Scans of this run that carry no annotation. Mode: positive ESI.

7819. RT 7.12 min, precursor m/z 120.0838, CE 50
<pre>
* mass=62.2722;height=27
* mass=73.0751;height=957
* mass=74.0785;height=999
* mass=112.5120;height=37
* mass=120.0839;height=526
</pre>

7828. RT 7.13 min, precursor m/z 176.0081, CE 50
<pre>
* mass=57.0336;height=465
* mass=60.0808;height=999
* mass=122.9766;height=323
* mass=137.8479;height=333
* mass=142.0468;height=292
</pre>

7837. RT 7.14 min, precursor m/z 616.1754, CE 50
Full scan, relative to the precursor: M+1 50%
<pre>
* mass=274.1707;height=54
* mass=381.1780;height=60
* mass=468.0987;height=75
* mass=477.8399;height=70
* mass=483.1252;height=135
* mass=497.1419;height=661
* mass=498.1489;height=635
* mass=544.4489;height=62
* mass=557.1619;height=637
* mass=616.1757;height=999
</pre>

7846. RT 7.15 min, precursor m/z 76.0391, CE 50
<pre>
* mass=59.0675;height=721
* mass=76.0393;height=999
</pre>

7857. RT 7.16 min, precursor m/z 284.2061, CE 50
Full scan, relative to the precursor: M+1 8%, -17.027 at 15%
<pre>
* mass=228.8311;height=999
* mass=235.6661;height=984
</pre>

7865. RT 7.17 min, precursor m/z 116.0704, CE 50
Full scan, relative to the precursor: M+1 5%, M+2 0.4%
<pre>
* mass=70.0651;height=999
* mass=116.0705;height=358
</pre>

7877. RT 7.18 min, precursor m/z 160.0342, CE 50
<pre>
* mass=42.3696;height=442
* mass=43.3557;height=424
* mass=44.7514;height=436
* mass=72.0809;height=459
* mass=88.0759;height=999
* mass=94.7868;height=453
* mass=109.6120;height=454
* mass=112.7310;height=422
* mass=133.6192;height=488
</pre>

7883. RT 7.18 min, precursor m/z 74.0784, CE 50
<pre>
* mass=46.0651;height=999
* mass=56.0495;height=42
</pre>

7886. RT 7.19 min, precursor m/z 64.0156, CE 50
<pre>
* mass=40.8737;height=915
* mass=48.3976;height=938
* mass=49.9731;height=999
</pre>

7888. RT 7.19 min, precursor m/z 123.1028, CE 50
<pre>
* mass=59.0675;height=130
* mass=74.0784;height=153
* mass=76.0941;height=999
* mass=80.0493;height=224
</pre>

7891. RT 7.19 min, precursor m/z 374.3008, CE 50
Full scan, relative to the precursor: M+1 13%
<pre>
* mass=51.9807;height=743
* mass=52.0407;height=826
* mass=56.0673;height=838
* mass=269.8575;height=862
* mass=357.8399;height=999
</pre>

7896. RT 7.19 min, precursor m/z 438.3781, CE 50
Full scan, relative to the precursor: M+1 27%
<pre>
* mass=126.1658;height=818
* mass=184.1913;height=927
* mass=228.4296;height=999
</pre>

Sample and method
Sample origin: Homo sapiens (uninfected)
MS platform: Thermo Orbitrap Exploris 240
Time: 8 h
Health: uninfected
Material: red blood cells
Dose: 41 µM
Run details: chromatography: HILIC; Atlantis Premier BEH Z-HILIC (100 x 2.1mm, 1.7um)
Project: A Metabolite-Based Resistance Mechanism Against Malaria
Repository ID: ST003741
